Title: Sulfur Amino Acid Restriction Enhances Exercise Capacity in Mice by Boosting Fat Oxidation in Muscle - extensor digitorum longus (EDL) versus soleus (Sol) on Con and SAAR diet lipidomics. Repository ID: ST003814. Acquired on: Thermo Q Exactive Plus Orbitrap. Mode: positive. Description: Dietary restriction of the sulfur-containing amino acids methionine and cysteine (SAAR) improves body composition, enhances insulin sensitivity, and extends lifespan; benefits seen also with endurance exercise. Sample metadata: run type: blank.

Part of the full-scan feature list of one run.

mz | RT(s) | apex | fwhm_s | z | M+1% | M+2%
365.105 | 553 | 4.1e5 | 603 | 1 | 14 | -
791.559 | 555 | 2.8e5 | 11 | 2 | 75 | -
427.389 | 555 | 2.3e5 | 11 | 1 | 25 | -
769.546 | 558 | 3.3e5 | 12 | 2 | 74 | -
280.263 | 558 | 2.4e5 | 12 | 1 | 21 | -
315.174 | 559 | 5.6e5 | 10 | 1 | 28 | -
337.156 | 559 | 2.4e5 | 10 | 1 | 27 | -
697.645 | 561 | 7.1e5 | 10 | 1 | 46 | 10
353.341 | 561 | 5.7e5 | 10 | 1 | 26 | -
747.533 | 561 | 3.6e5 | 10 | 2 | 79 | -
876.661 | 562 | 2.5e5 | 10 | 1 | 43 | 13
269.099 | 564 | 1.4e6 | 12 | 1 | 18 | 4
452.394 | 564 | 8.5e5 | 13 | 1 | 25 | -
717.613 | 565 | 3.4e6 | 12 | 1 | 48 | 12
739.595 | 565 | 1.7e6 | 12 | 1 | 49 | 12
725.520 | 565 | 3.9e5 | 10 | 2 | 83 | -
804.718 | 565 | 3.3e5 | 12 | 1 | 47 | 14
762.671 | 565 | 3.2e5 | 12 | 1 | 47 | 15
816.718 | 565 | 2.5e5 | 12 | 1 | 48 | -
775.666 | 565 | 2.1e5 | 10 | 1 | 46 | -
703.507 | 567 | 4.5e5 | 12 | 2 | 78 | -
832.635 | 567 | 2.9e5 | 12 | 1 | 49 | -
518.368 | 570 | 6.9e5 | 12 | 1 | 27 | -
399.177 | 573 | 5.3e5 | 139 | - | - | -
681.494 | 573 | 4.8e5 | 10 | 2 | 65 | -
788.608 | 573 | 3.2e5 | 10 | 1 | 46 | 11
408.367 | 574 | 5.9e5 | 13 | 1 | 20 | -
391.341 | 574 | 2.9e5 | 12 | 1 | 18 | -
256.263 | 575 | 7.9e5 | 10 | 1 | 15 | -
659.481 | 575 | 4.5e5 | 10 | 2 | 72 | -
637.468 | 578 | 5.0e5 | 10 | 2 | 68 | -
446.347 | 578 | 3.7e5 | 15 | 1 | 24 | -
744.582 | 578 | 3.4e5 | 10 | 1 | 47 | -
554.462 | 578 | 2.4e5 | 9 | 1 | 29 | -
451.302 | 580 | 1.0e6 | 15 | 1 | 27 | -
429.320 | 581 | 6.9e5 | 16 | 1 | 25 | -
372.346 | 581 | 3.4e5 | 10 | 1 | 21 | -
615.455 | 583 | 4.5e5 | 10 | 2 | 68 | -
700.556 | 584 | 3.8e5 | 12 | 1 | 38 | -
687.603 | 586 | 3.0e5 | 13 | 1 | 48 | -
445.119 | 586 | 2.7e5 | 10 | - | - | -
593.442 | 587 | 4.5e5 | 12 | 2 | 84 | -
510.436 | 587 | 2.6e5 | 10 | 1 | 28 | -
347.315 | 587 | 2.3e5 | 10 | 1 | 21 | -
628.194 | 589 | 1.5e6 | 9 | 1 | 53 | 31
353.265 | 589 | 6.5e5 | 10 | 1 | 20 | -
313.273 | 589 | 4.4e5 | 10 | 1 | 18 | -
381.167 | 589 | 3.5e5 | 137 | - | - | -
679.634 | 590 | 2.9e5 | 12 | 1 | 44 | -
282.278 | 592 | 1.7e6 | 12 | 1 | 20 | -
571.428 | 592 | 4.1e5 | 10 | 2 | 50 | -
656.530 | 592 | 3.7e5 | 10 | 1 | 36 | -
304.260 | 593 | 3.8e5 | 10 | 1 | 20 | -
368.424 | 595 | 1.3e6 | 12 | 1 | 25 | -
721.584 | 595 | 2.9e5 | 13 | 1 | 50 | -
786.707 | 595 | 2.8e5 | 13 | 1 | 55 | -
699.602 | 596 | 1.2e6 | 16 | 1 | 47 | -
466.409 | 596 | 2.2e5 | 10 | 1 | 23 | -
549.415 | 598 | 3.1e5 | 13 | 2 | 67 | -
612.503 | 599 | 3.8e5 | 10 | 1 | 32 | -
768.753 | 603 | 9.0e6 | 7 | 1 | 54 | 13
704.629 | 603 | 5.2e6 | 15 | 1 | 24 | 4
739.701 | 603 | 5.1e6 | 8 | 1 | 46 | 12
754.737 | 603 | 2.9e6 | 7 | 1 | 49 | 12
782.769 | 603 | 2.7e6 | 8 | 1 | 60 | 17
763.701 | 603 | 5.9e5 | 10 | 1 | 51 | 20
798.764 | 603 | 5.5e5 | 8 | 1 | 57 | -
826.758 | 603 | 4.6e5 | 7 | 1 | 46 | -
840.774 | 603 | 3.8e5 | 7 | 1 | 64 | -
527.402 | 603 | 3.5e5 | 10 | 2 | 55 | -
681.649 | 605 | 7.5e7 | 10 | 1 | 47 | 11
780.753 | 605 | 2.5e6 | 10 | 1 | 48 | -
777.717 | 605 | 1.1e6 | 13 | 1 | 38 | 12
726.706 | 605 | 1.0e6 | 8 | 1 | 46 | 10
625.586 | 605 | 7.7e5 | 13 | 1 | 48 | 12
663.638 | 605 | 4.8e5 | 10 | 1 | 37 | -
647.568 | 605 | 4.0e5 | 13 | 1 | 46 | -
814.758 | 605 | 2.9e5 | 8 | 1 | 59 | -
770.733 | 605 | 2.5e5 | 10 | 1 | 66 | -
645.627 | 606 | 3.5e5 | 10 | 1 | 38 | -
740.576 | 607 | 5.6e5 | 17 | 1 | 26 | -
702.209 | 607 | 3.9e5 | 14 | 1 | 48 | 13
568.477 | 607 | 3.1e5 | 13 | 1 | 45 | -
812.705 | 607 | 2.4e5 | 17 | 1 | 17 | -
701.618 | 609 | 2.0e8 | 13 | 1 | 49 | 14
746.675 | 609 | 1.2e7 | 18 | 1 | 57 | 14
384.325 | 609 | 1.7e6 | 13 | 1 | 31 | 2
718.643 | 609 | 1.0e6 | 13 | 1 | 47 | 17
992.743 | 609 | 2.3e5 | 10 | 1 | 80 | -
723.599 | 610 | 3.9e7 | 15 | 1 | 51 | 12
788.722 | 610 | 2.0e7 | 20 | 1 | 54 | 15
665.595 | 610 | 2.4e6 | 13 | 1 | 46 | 13
683.607 | 610 | 2.3e6 | 13 | 1 | 52 | 11
797.686 | 610 | 1.8e6 | 15 | 1 | 49 | 14
847.730 | 610 | 6.2e5 | 20 | - | - | -
701.021 | 610 | 3.8e5 | 13 | 1 | 52 | 9
800.721 | 612 | 1.6e7 | 15 | 1 | 54 | -
774.706 | 612 | 8.0e6 | 17 | 1 | 54 | 14
818.732 | 612 | 2.8e6 | 14 | 1 | 60 | 14
783.670 | 612 | 2.3e6 | 17 | 1 | 56 | 16
732.659 | 612 | 8.3e5 | 15 | 1 | 52 | -
860.743 | 612 | 7.8e5 | 20 | 1 | 57 | 18
701.030 | 612 | 3.4e5 | 7 | - | - | -
702.221 | 612 | 2.5e5 | 6 | - | - | -
790.701 | 613 | 1.4e6 | 15 | 1 | 58 | 16
739.573 | 613 | 1.2e6 | 15 | - | - | -
760.690 | 613 | 1.0e6 | 17 | 1 | 58 | 19
832.711 | 613 | 5.6e5 | 22 | 1 | 50 | -
948.717 | 613 | 4.6e5 | 10 | 1 | 64 | 17
816.716 | 613 | 4.2e5 | 24 | 1 | 49 | -
834.728 | 613 | 3.3e5 | 18 | 1 | 74 | 20
874.758 | 613 | 2.9e5 | 18 | - | - | -
759.670 | 614 | 1.1e7 | 20 | 1 | 48 | 11
846.727 | 614 | 9.9e5 | 22 | - | - | -
811.701 | 616 | 3.9e5 | 21 | - | - | -
265.252 | 617 | 2.6e6 | 11 | 1 | 20 | 1
283.262 | 617 | 1.7e6 | 10 | 1 | 20 | -
325.309 | 617 | 1.4e6 | 11 | 1 | 24 | -
365.301 | 619 | 2.6e6 | 11 | 1 | 20 | -
904.691 | 619 | 6.0e5 | 10 | 1 | 53 | 15
524.451 | 619 | 3.5e5 | 10 | 1 | 28 | -
395.387 | 621 | 3.9e5 | 11 | 1 | 26 | -
459.265 | 621 | 2.1e5 | 8 | - | - | -
679.634 | 623 | 3.0e5 | 11 | 1 | 46 | -
860.665 | 624 | 7.4e5 | 11 | 1 | 48 | 15
699.603 | 626 | 1.3e6 | 13 | 1 | 46 | -
721.584 | 626 | 2.8e5 | 10 | 1 | 54 | -
666.599 | 626 | 2.6e5 | 86 | - | - | -
786.707 | 627 | 4.2e5 | 14 | 1 | 49 | -
480.425 | 627 | 2.4e5 | 11 | 1 | 31 | -
411.309 | 629 | 3.9e5 | 16 | 1 | 29 | -
816.639 | 630 | 8.2e5 | 10 | 1 | 46 | 12
428.336 | 630 | 7.9e5 | 13 | 1 | 28 | -
433.291 | 630 | 5.6e5 | 13 | 1 | 28 | -
715.633 | 633 | 3.3e5 | 13 | 1 | 51 | -
702.212 | 636 | 1.1e6 | 10 | 1 | 61 | 39
772.613 | 637 | 9.1e5 | 11 | 1 | 42 | 10
568.191 | 637 | 3.7e5 | 9 | 1 | 44 | 31
709.680 | 639 | 9.0e5 | 11 | 1 | 48 | 13
284.294 | 639 | 6.8e5 | 10 | 1 | 21 | -
828.753 | 643 | 3.4e5 | 13 | 1 | 60 | -
729.649 | 644 | 4.1e6 | 11 | 1 | 52 | 14
816.753 | 644 | 9.7e5 | 11 | 1 | 57 | 18
751.630 | 644 | 9.0e5 | 10 | 1 | 50 | 13
787.701 | 644 | 5.1e5 | 11 | - | - | -
830.770 | 644 | 3.0e5 | 11 | 1 | 64 | 21
728.586 | 646 | 9.0e5 | 10 | 1 | 43 | 11
310.310 | 653 | 3.1e6 | 10 | 1 | 23 | 2
684.561 | 653 | 8.6e5 | 11 | 1 | 40 | 11
341.304 | 653 | 4.4e5 | 10 | 1 | 22 | -
332.291 | 654 | 7.9e5 | 11 | 1 | 20 | -
381.296 | 654 | 7.4e5 | 11 | 1 | 21 | -
359.315 | 654 | 2.9e5 | 10 | 1 | 19 | -
483.271 | 656 | 3.7e5 | 180 | - | - | -
423.213 | 657 | 4.9e5 | 176 | 1 | 25 | -
401.340 | 659 | 3.8e5 | 10 | 1 | 28 | -
640.535 | 661 | 9.0e5 | 11 | 1 | 35 | 8
557.208 | 667 | 2.3e5 | 10 | 1 | 19 | -
596.509 | 671 | 7.4e5 | 11 | 1 | 34 | 9
336.325 | 674 | 1.3e6 | 11 | 1 | 25 | -
358.307 | 674 | 3.5e5 | 10 | 1 | 19 | -
546.487 | 679 | 2.5e5 | 11 | 1 | 30 | -
776.231 | 683 | 8.8e5 | 10 | 1 | 64 | 42
552.482 | 683 | 7.0e5 | 10 | 1 | 31 | -
437.434 | 686 | 3.3e5 | 9 | 1 | 28 | -
642.209 | 687 | 3.2e5 | 9 | 1 | 50 | 28
490.388 | 692 | 5.5e6 | 13 | 1 | 32 | 5
391.283 | 693 | 7.2e7 | 10 | 1 | 26 | 3
413.265 | 693 | 1.2e7 | 13 | 1 | 27 | 3
478.388 | 693 | 9.2e6 | 11 | 1 | 34 | 5
436.341 | 693 | 5.1e6 | 13 | 1 | 28 | 4
279.158 | 693 | 4.7e6 | 10 | 1 | 17 | -
803.541 | 693 | 4.3e6 | 9 | 1 | 52 | 14
464.372 | 693 | 3.6e6 | 13 | 1 | 33 | 4
798.586 | 693 | 2.1e6 | 9 | 1 | 59 | 16
492.403 | 693 | 1.7e6 | 13 | 1 | 40 | 7
449.336 | 693 | 7.0e5 | 11 | 1 | 26 | -
429.239 | 693 | 5.9e5 | 10 | 1 | 24 | -
508.456 | 693 | 5.8e5 | 11 | 1 | 27 | -
450.357 | 693 | 5.5e5 | 13 | 1 | 28 | -
522.378 | 693 | 2.7e5 | 11 | 1 | 35 | -
536.394 | 693 | 2.4e5 | 13 | 1 | 37 | -
518.383 | 693 | 2.1e5 | 13 | 1 | 38 | -
261.148 | 694 | 3.3e5 | 11 | 1 | 19 | -
480.367 | 694 | 2.2e5 | 13 | 1 | 33 | -
371.315 | 699 | 8.5e5 | 10 | 1 | 21 | -
464.430 | 706 | 3.5e5 | 10 | 1 | 25 | -
312.325 | 707 | 5.2e5 | 12 | 1 | 26 | -
338.340 | 717 | 8.2e7 | 11 | 1 | 24 | 3
360.322 | 717 | 1.7e7 | 11 | 1 | 23 | 2
675.675 | 717 | 8.3e6 | 9 | 1 | 51 | 11
321.314 | 717 | 2.4e6 | 11 | 1 | 23 | 3
697.657 | 717 | 2.2e6 | 9 | 1 | 48 | 12
383.398 | 717 | 7.3e5 | 11 | 1 | 26 | -
750.599 | 717 | 4.6e5 | 11 | 1 | 57 | 18
437.445 | 717 | 4.6e5 | 11 | 1 | 36 | -
376.297 | 717 | 3.1e5 | 11 | 1 | 20 | -
303.304 | 717 | 2.8e5 | 10 | 1 | 24 | -
460.362 | 727 | 4.2e5 | 11 | 1 | 28 | -
363.156 | 727 | 2.3e5 | 179 | 1 | 23 | -
